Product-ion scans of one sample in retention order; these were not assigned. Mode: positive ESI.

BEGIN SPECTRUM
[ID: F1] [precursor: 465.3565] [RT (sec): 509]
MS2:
98.9966;9.9 / 102.0945;16.8 / 151.1003;13.6 / 177.1123;9.7
195.1277;10.8 / 195.1471;9.7 / 203.0877;14.0 / 240.1555;10.6
271.2148;11.9 / 299.0702;11.0 / 311.2942;37.2 / 328.3211;10.4
354.2334;10.6 / 354.3307;9.9 / 368.3499;29.8 / 385.2836;11.9
449.3311;10.6 / 465.3540;100.0
END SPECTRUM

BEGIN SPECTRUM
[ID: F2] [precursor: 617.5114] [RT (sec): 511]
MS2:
96.0910;48.1 / 127.9788;51.9 / 227.8986;43.7 / 261.2225;43.0
268.9869;39.3 / 287.2009;81.5 / 293.1970;39.3 / 311.9531;38.5
333.2146;56.3 / 354.9448;39.3 / 373.2446;48.1 / 455.9894;40.0
475.9936;59.3 / 476.0742;38.5 / 477.9828;48.9 / 540.0028;91.8
545.3593;38.5 / 617.5147;100.0
END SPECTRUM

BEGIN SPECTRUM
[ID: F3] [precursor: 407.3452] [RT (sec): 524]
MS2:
104.1127;14.1 / 125.0077;9.6 / 125.0233;13.2 / 156.9818;12.0
177.0121;9.8 / 181.0228;17.3 / 184.0786;31.4 / 186.1347;13.2
195.0949;12.2 / 203.0711;14.4 / 233.2354;20.1 / 244.2986;11.3
264.2683;24.5 / 265.2771;9.6 / 271.9918;16.6 / 273.1043;12.2
323.3112;12.5 / 407.3412;100.0
END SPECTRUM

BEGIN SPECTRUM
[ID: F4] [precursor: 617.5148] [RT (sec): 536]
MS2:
161.1306;13.5 / 182.2229;13.7 / 204.1289;10.0 / 239.0942;10.2
268.9871;13.3 / 292.2347;13.1 / 298.7716;11.0 / 301.2098;10.8
311.0201;14.7 / 393.9685;14.9 / 415.9990;13.9 / 477.9987;17.5
525.9001;10.6 / 535.3419;11.0 / 540.0000;30.6 / 560.3016;10.0
615.5830;24.5 / 617.5092;100.0
END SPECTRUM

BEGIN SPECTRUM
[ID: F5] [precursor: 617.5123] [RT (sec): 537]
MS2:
136.0773;18.2 / 157.1211;14.5 / 165.0833;15.1 / 167.0455;12.1
188.0105;11.6 / 265.2477;11.6 / 273.1336;12.5 / 316.2796;15.8
331.9533;24.6 / 372.1627;12.3 / 393.9772;16.7 / 413.9757;14.5
414.0011;15.4 / 426.7795;12.5 / 476.0016;15.8 / 540.0098;20.0
615.5756;16.9 / 617.5110;100.0
END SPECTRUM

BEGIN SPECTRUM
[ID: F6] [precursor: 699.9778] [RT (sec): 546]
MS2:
115.0739;7.3 / 116.9301;9.1 / 131.0417;8.1 / 176.1375;7.9
184.0741;100.0 / 184.1113;7.4 / 185.0793;7.8 / 187.1936;8.6
189.1077;7.8 / 215.1481;8.3 / 228.0306;8.3 / 233.1804;10.9
273.6964;12.1 / 291.2152;7.1 / 368.4520;7.4 / 511.4000;8.2
555.5214;7.5 / 605.5498;13.9
END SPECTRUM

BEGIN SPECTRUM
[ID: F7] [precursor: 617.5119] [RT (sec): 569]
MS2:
117.0923;44.2 / 118.0960;45.7 / 177.1681;47.1 / 208.9597;42.7
240.1497;41.3 / 269.2219;50.0 / 333.2367;42.0 / 353.9608;50.0
393.9665;69.6 / 408.4519;47.8 / 413.9864;41.3 / 423.4189;44.2
443.3640;43.5 / 476.3724;100.0 / 477.9861;41.3 / 531.3710;50.7
540.0065;74.7 / 617.5154;43.5
END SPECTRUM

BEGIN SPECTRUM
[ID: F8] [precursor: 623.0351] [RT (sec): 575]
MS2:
232.9985;10.6 / 248.9266;11.1 / 297.2755;10.5 / 331.9622;10.8
351.9703;19.7 / 353.9646;15.7 / 393.9721;41.3 / 413.9828;13.6
455.9923;21.0 / 475.9986;17.1 / 477.9887;19.7 / 478.9843;12.8
494.0103;13.0 / 540.0056;100.0 / 541.0112;18.9 / 558.0184;17.4
558.0805;11.8 / 623.0325;73.4
END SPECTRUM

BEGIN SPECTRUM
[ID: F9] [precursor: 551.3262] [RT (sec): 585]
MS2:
82.0627;6.2 / 130.9757;6.8 / 145.1248;8.5 / 149.1345;11.6
152.1550;6.1 / 198.2193;6.0 / 202.0833;6.5 / 204.0833;6.6
208.1844;7.4 / 239.2354;7.7 / 264.2708;52.1 / 265.2691;10.4
278.2813;8.4 / 281.2515;6.3 / 282.2791;16.0 / 310.3191;7.8
394.2983;6.7 / 551.3253;100.0
END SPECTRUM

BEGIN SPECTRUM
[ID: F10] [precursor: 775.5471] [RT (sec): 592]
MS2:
117.0890;54.4 / 131.0381;31.3 / 165.9118;18.6 / 175.1346;51.3
184.0762;100.0 / 186.1245;54.7 / 189.0749;20.7 / 215.1466;32.3
233.1752;49.4 / 244.1682;17.8 / 255.1570;25.0 / 291.2252;22.7
302.2061;19.0 / 631.5670;28.0 / 632.5698;27.5 / 633.5960;16.9
773.5714;20.2 / 773.6118;27.2
END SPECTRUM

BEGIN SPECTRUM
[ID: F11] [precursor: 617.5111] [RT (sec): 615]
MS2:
121.0653;27.9 / 125.1000;32.3 / 125.9875;28.4 / 140.0667;28.4
157.1535;26.9 / 260.1732;34.8 / 313.3276;34.3 / 334.9444;29.9
381.4116;36.8 / 415.9808;26.4 / 457.3648;28.4 / 519.3156;30.3
540.0015;100.0 / 594.9005;31.3 / 601.4882;29.9 / 614.5623;27.4
615.5839;49.8 / 617.5163;54.7
END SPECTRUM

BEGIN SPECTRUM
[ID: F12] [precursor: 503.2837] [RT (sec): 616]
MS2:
96.0755;15.3 / 107.9215;18.8 / 125.1366;14.6 / 145.1034;11.6
172.1165;16.1 / 194.0770;12.1 / 243.2122;16.6 / 268.2656;13.8
269.2610;13.8 / 308.1068;14.1 / 317.2066;13.8 / 343.2094;17.6
389.2350;12.1 / 415.2372;15.6 / 443.1422;18.6 / 457.2685;14.6
501.3246;13.6 / 503.2825;100.0
END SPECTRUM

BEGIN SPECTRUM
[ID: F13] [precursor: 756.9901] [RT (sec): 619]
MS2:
87.0459;10.5 / 87.0617;12.6 / 115.0866;10.8 / 179.9808;17.6
184.0733;100.0 / 200.1261;20.0 / 203.1292;15.0 / 229.1514;10.6
233.1779;11.8 / 331.2314;10.6 / 387.2407;14.4 / 533.3489;12.6
589.4645;10.8 / 617.5046;25.4 / 640.5169;12.0 / 661.6154;11.8
754.5114;13.9 / 754.8134;15.2
END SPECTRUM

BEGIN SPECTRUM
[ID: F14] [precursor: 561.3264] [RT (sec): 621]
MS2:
257.0945;14.7 / 282.2806;92.0 / 283.2794;18.2 / 306.3191;13.5
307.1066;16.5 / 307.1381;12.5 / 309.3238;24.3 / 310.3117;90.8
327.3430;39.8 / 363.1729;100.0 / 364.1766;15.7 / 365.1802;12.7
389.2229;14.9 / 419.2365;29.4 / 475.2984;14.5 / 559.3867;46.7
559.5154;29.6 / 561.3221;57.3
END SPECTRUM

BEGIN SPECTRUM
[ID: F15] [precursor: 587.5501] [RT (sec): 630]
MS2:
116.0741;8.2 / 123.1168;5.7 / 133.0978;5.3 / 295.1918;5.1
310.3264;5.2 / 311.2621;5.9 / 320.3369;6.9 / 344.2486;6.0
475.1729;5.8 / 499.4595;5.7 / 518.3511;5.1 / 538.0498;5.6
552.6769;5.4 / 579.7260;5.4 / 584.6126;6.6 / 585.5269;5.6
585.5992;5.2 / 587.5493;100.0
END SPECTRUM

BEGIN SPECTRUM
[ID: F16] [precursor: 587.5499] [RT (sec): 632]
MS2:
79.0565;5.4 / 137.0972;5.7 / 181.1163;5.2 / 228.1089;5.6
279.2385;5.2 / 291.0771;5.1 / 306.3020;5.7 / 312.2448;7.0
347.2240;5.4 / 417.2203;6.0 / 475.1859;6.9 / 529.5854;5.4
541.4626;5.2 / 544.4363;4.7 / 549.4618;5.2 / 551.2759;4.6
584.4211;6.0 / 587.5500;100.0
END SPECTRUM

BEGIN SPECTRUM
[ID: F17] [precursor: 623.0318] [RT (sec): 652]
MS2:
264.2677;22.5 / 282.2802;33.9 / 354.9501;21.9 / 393.9731;41.3
415.9662;27.2 / 455.9897;30.2 / 457.9893;32.1 / 475.9937;24.1
477.9842;36.4 / 540.0120;71.6 / 541.0125;51.5 / 558.0242;23.8
619.3610;29.9 / 620.3655;29.3 / 620.5354;23.4 / 620.6028;21.9
621.3911;36.1 / 623.0298;100.0
END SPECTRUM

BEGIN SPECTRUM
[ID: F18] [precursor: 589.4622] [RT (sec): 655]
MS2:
109.1059;11.9 / 117.0914;8.4 / 290.1959;9.3 / 309.3309;10.7
310.3037;11.0 / 322.2001;13.7 / 363.1750;11.0 / 433.0690;8.8
447.2943;10.3 / 485.3839;8.9 / 511.4091;9.8 / 513.3498;8.6
543.3651;11.0 / 550.4125;10.0 / 554.8658;11.3 / 586.9609;12.5
587.4040;10.3 / 587.5455;100.0
END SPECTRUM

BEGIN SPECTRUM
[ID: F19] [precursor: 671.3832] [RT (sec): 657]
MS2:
88.0476;9.7 / 93.0676;10.7 / 139.1272;10.5 / 140.0808;9.7
173.0671;9.7 / 175.1392;13.1 / 203.1389;12.7 / 263.1668;10.3
282.2794;11.0 / 287.1833;10.7 / 335.6577;10.5 / 484.1979;10.7
519.3834;10.7 / 615.5104;12.5 / 630.6604;10.8 / 669.4664;11.0
669.5662;12.3 / 671.3811;100.0
END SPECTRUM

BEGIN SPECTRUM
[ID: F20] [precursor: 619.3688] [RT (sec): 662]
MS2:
187.0932;17.1 / 232.9653;20.5 / 262.2617;17.9 / 393.3365;15.7
393.9793;31.6 / 394.9822;18.5 / 414.9782;24.8 / 457.9793;19.4
477.9927;22.2 / 540.0078;58.7 / 540.0901;22.5 / 593.5490;18.5
599.3503;16.0 / 602.3762;20.8 / 617.4078;31.6 / 617.5214;20.8
617.5814;23.6 / 619.3637;100.0
END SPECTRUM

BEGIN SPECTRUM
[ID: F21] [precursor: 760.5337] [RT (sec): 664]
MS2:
87.0457;14.5 / 101.0943;12.5 / 132.1020;12.5 / 177.1177;12.5
184.0762;100.0 / 203.1274;11.6 / 259.0456;12.2 / 417.2484;11.8
430.2852;15.9 / 461.3564;12.9 / 589.4725;15.1 / 591.4979;15.1
600.5521;11.6 / 609.3525;12.5 / 617.4955;14.3 / 661.6135;18.6
757.4952;12.5 / 758.5722;25.7
END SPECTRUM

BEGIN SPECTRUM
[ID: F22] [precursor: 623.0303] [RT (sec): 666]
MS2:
79.0548;29.0 / 125.0921;31.7 / 353.9495;26.8 / 367.3541;27.7
373.9653;27.7 / 396.9596;27.7 / 477.9831;34.4 / 478.9719;30.8
540.0010;100.0 / 558.0179;30.8 / 579.4770;29.0 / 619.3611;29.0
619.6171;34.4 / 620.3699;53.1 / 620.4633;48.2 / 620.5970;30.8
621.3978;32.6 / 623.0291;74.1
END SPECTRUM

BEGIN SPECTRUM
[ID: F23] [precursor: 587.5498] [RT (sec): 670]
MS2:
87.0433;18.0 / 207.1420;16.7 / 233.1715;19.0 / 283.2957;16.3
291.2163;17.3 / 301.1679;26.9 / 345.1197;16.3 / 394.2554;19.7
459.3264;16.0 / 460.3412;20.8 / 531.5864;16.7 / 542.4390;19.4
551.4673;22.8 / 554.2951;17.0 / 583.2061;18.0 / 585.4500;24.8
585.8782;19.7 / 587.5498;100.0
END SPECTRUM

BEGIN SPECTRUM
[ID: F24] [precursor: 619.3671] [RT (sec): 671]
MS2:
204.9876;14.8 / 220.0954;14.1 / 262.2542;23.8 / 264.2668;17.4
282.2806;26.6 / 313.2746;15.5 / 373.9654;15.1 / 393.9687;24.0
415.9801;13.9 / 461.2886;16.0 / 477.9917;21.9 / 509.2989;15.3
540.0092;18.8 / 616.5138;20.9 / 616.5682;15.1 / 617.4495;18.8
617.5075;20.5 / 619.3643;100.0
END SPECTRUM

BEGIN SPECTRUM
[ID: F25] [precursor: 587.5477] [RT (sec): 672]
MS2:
117.0925;11.7 / 165.0883;11.2 / 177.1097;12.9 / 207.1217;12.7
225.2236;10.6 / 258.2527;12.9 / 283.2615;11.5 / 313.1865;11.5
342.1933;12.9 / 404.2880;14.4 / 417.2360;14.4 / 457.3600;10.4
459.3273;11.5 / 513.2086;11.7 / 573.3439;10.4 / 584.6198;10.4
585.6128;12.3 / 587.5480;100.0
END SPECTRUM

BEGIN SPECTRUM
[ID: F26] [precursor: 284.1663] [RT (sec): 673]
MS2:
115.0546;10.4 / 132.0494;15.4 / 132.0837;10.0 / 146.0634;16.1
147.0672;15.5 / 174.0569;10.0 / 175.0636;53.6 / 176.0706;16.7
186.0573;100.0 / 187.0579;19.8 / 188.0721;15.2 / 189.0760;10.8
198.0542;11.1 / 199.0542;10.5 / 200.1129;9.7 / 213.0762;9.7
213.1110;11.4 / 232.1706;10.2
END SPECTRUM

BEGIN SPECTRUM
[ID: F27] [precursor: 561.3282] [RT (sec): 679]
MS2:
178.9879;10.2 / 185.0081;10.4 / 185.1569;17.0 / 211.0945;13.7
242.2893;12.1 / 259.1132;11.6 / 281.3013;10.4 / 282.2799;40.7
309.3292;18.9 / 310.3105;12.3 / 310.3721;16.8 / 345.3451;11.1
518.4283;11.1 / 558.5075;11.6 / 558.5905;14.4 / 559.3829;50.1
559.5159;100.0 / 561.3273;96.2
END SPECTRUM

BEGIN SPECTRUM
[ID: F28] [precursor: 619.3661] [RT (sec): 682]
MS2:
125.9897;43.3 / 149.1347;33.9 / 244.9202;37.2 / 257.9496;34.4
262.2537;100.0 / 264.2692;45.0 / 289.9490;36.1 / 303.2309;33.3
396.9597;51.7 / 416.9849;40.0 / 477.9902;63.3 / 540.0071;63.9
601.3420;35.5 / 616.5728;59.4 / 616.9974;35.5 / 617.3943;42.2
617.5056;36.7 / 619.3677;78.3
END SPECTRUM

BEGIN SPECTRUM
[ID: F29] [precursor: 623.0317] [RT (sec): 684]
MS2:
174.1542;56.3 / 186.1292;54.8 / 200.1807;47.6 / 204.9791;47.6
223.9400;53.2 / 262.2487;100.0 / 264.2722;57.1 / 280.2678;52.4
393.9733;72.2 / 395.2627;51.6 / 448.9401;50.0 / 538.4652;46.8
540.0015;78.6 / 600.0853;47.6 / 620.3620;100.0 / 620.4143;55.6
621.3755;54.0 / 623.0318;96.0
END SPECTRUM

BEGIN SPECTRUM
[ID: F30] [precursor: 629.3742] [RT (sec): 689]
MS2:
113.0573;7.2 / 167.1460;6.7 / 188.1171;8.0 / 265.1897;6.8
303.1827;7.1 / 309.2456;7.2 / 312.3049;6.3 / 317.1361;7.0
350.1940;7.8 / 497.2679;9.8 / 497.2989;6.7 / 499.8022;8.9
544.2932;8.4 / 585.5853;8.0 / 588.8753;7.3 / 608.2599;7.5
626.4680;7.3 / 629.3747;100.0
END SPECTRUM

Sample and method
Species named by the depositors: Homo sapiens
Instrument: maXis
Preparation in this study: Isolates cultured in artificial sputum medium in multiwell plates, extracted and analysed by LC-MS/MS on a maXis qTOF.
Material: culture
Medium: artificial sputum medium
Dataset: CF Strains ASM Media
